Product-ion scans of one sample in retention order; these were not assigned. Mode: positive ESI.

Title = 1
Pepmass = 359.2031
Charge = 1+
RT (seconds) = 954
mass, RA
80.946, 192
113.060, 134
132.995, 190
177.085, 165
188.917, 169
204.977, 166
206.032, 305
213.999, 179
263.079, 113
269.169, 142
298.038, 155
305.972, 140
312.159, 159
359.204, 1000
//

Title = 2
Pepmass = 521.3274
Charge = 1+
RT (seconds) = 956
mass, RA
161.094, 36
196.094, 13
197.075, 13
259.083, 29
278.892, 23
329.036, 14
337.052, 22
387.146, 35
418.820, 19
453.186, 15
479.254, 47
492.818, 21
500.236, 22
521.327, 1000
//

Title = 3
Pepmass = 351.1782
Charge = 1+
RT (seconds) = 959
mass, RA
95.047, 110
125.059, 339
133.085, 99
143.107, 81
154.974, 174
233.113, 95
250.175, 114
263.196, 100
275.143, 76
275.157, 77
277.122, 79
293.137, 116
321.200, 87
351.177, 1000
//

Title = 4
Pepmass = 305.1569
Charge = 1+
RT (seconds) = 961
mass, RA
84.960, 228
90.977, 94
91.056, 96
134.936, 59
164.869, 78
181.017, 89
231.093, 72
235.127, 97
236.163, 72
249.144, 108
250.177, 208
256.051, 171
289.140, 143
305.158, 1000
//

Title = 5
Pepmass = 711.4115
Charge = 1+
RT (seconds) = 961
mass, RA
128.994, 19
131.069, 28
255.115, 26
285.060, 20
304.896, 16
377.108, 30
380.835, 44
453.294, 24
597.705, 16
611.137, 20
654.372, 21
679.385, 21
680.390, 20
711.411, 1000
//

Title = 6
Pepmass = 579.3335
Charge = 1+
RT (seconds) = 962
mass, RA
142.156, 31
160.024, 40
173.134, 42
190.120, 53
259.132, 22
295.880, 25
374.937, 41
478.138, 31
521.974, 38
533.291, 48
544.819, 47
557.308, 35
557.638, 54
579.333, 1000
//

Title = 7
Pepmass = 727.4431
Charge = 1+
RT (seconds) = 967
mass, RA
106.948, 18
406.891, 29
443.203, 10
481.027, 10
486.730, 25
507.284, 12
619.469, 7
620.355, 13
642.745, 16
644.708, 16
666.707, 14
682.988, 8
684.296, 18
727.443, 1000
//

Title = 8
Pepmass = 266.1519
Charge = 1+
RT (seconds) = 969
mass, RA
72.080, 415
80.949, 377
95.084, 339
126.098, 284
137.070, 818
137.123, 77
139.082, 308
151.073, 133
162.991, 351
176.079, 688
176.107, 208
250.179, 1000
250.246, 62
251.015, 207
//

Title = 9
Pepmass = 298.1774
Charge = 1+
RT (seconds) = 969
mass, RA
71.084, 872
84.959, 342
85.058, 173
85.878, 164
85.887, 74
94.025, 1000
121.036, 98
164.927, 221
165.026, 365
178.116, 336
222.143, 425
222.173, 75
253.085, 199
281.906, 179
//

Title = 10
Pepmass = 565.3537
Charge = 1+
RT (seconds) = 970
mass, RA
123.042, 35
135.089, 76
210.046, 16
226.949, 22
260.057, 19
278.166, 19
285.078, 32
354.046, 20
419.217, 19
437.751, 18
463.032, 20
518.991, 26
557.271, 19
565.355, 1000
//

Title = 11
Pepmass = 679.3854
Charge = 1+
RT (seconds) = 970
mass, RA
114.892, 36
131.066, 38
191.102, 80
201.148, 56
216.164, 62
226.951, 35
334.835, 38
418.874, 34
476.040, 30
575.731, 32
644.421, 28
662.424, 26
663.432, 30
679.385, 1000
//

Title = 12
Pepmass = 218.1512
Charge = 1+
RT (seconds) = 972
mass, RA
82.947, 301
82.965, 48
119.082, 200
119.942, 108
123.056, 85
135.056, 236
136.113, 699
136.163, 75
142.076, 62
150.125, 1000
161.092, 261
179.994, 905
180.023, 114
218.148, 665
//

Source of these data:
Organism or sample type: Homo sapiens
Instrument: 6540 Q-TOF LC/MS
Study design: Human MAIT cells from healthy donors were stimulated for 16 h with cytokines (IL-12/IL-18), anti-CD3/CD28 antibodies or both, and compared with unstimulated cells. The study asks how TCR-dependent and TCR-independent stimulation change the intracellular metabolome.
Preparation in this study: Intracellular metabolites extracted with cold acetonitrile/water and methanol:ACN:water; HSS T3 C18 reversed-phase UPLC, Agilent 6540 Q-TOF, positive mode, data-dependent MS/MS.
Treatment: unstimulated control
Time: 16 h
Material: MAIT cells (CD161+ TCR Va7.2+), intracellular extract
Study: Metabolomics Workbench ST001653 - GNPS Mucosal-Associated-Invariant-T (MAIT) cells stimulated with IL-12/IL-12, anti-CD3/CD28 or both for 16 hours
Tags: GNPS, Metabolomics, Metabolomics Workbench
